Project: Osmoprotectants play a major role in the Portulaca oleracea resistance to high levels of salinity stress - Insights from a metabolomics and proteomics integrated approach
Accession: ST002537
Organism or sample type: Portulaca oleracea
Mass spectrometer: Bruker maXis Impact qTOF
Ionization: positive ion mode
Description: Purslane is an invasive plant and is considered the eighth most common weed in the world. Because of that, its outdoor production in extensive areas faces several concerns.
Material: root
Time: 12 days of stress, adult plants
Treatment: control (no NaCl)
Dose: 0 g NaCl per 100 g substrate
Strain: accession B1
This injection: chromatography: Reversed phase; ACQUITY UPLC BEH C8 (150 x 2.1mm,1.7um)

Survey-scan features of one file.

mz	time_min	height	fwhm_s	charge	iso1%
896.6	14.38	8.6e2	33	-	-
301.1	14.38	1.3e3	8	-	-
720.6	14.38	8.2e2	6	-	-
873.7	14.39	1.5e3	13	1	68
891.7	14.39	1.1e3	21	-	-
654.3	14.39	8.2e2	10	-	-
339.3	14.40	1.1e3	9	-	-
470.3	14.41	9.5e2	14	-	-
327.2	14.42	1.1e3	3	-	-
388.2	14.42	8.9e2	4	-	-
984.2	14.43	8.6e2	10	-	-
719.9	14.43	8.3e2	6	-	-
327.0	14.44	1.2e3	39	-	-
894.9	14.44	1.2e3	3	-	-
397.4	14.47	1.8e3	4	-	-
781.1	14.47	9.8e2	4	-	-
855.6	14.47	8.8e2	27	-	-
491.8	14.47	8.8e2	15	-	-
874.8	14.48	9.4e2	14	-	-
409.4	14.48	1.0e3	9	-	-
810.1	14.48	1.0e3	25	-	-
397.4	14.49	1.7e3	2	-	-
523.9	14.50	1.0e3	23	-	-
868.1	14.50	9.8e2	11	-	-
890.7	14.51	1.9e3	21	-	-
301.1	14.51	1.7e3	5	-	-
778.2	14.51	1.1e3	28	-	-
324.2	14.51	1.1e3	96	-	-
363.0	14.51	9.7e2	5	-	-
896.7	14.52	1.3e3	9	-	-
293.2	14.52	1.2e3	24	-	-
700.6	14.52	9.1e2	3	-	-
926.2	14.52	8.4e2	4	-	-
758.9	14.53	1.3e3	23	-	-
522.6	14.53	8.5e2	4	-	-
327.1	14.54	1.3e3	9	-	-
780.6	14.54	1.1e3	28	-	-
792.7	14.54	8.4e2	6	-	-
307.2	14.56	2.1e3	8	-	-
896.8	14.57	1.7e3	5	-	-
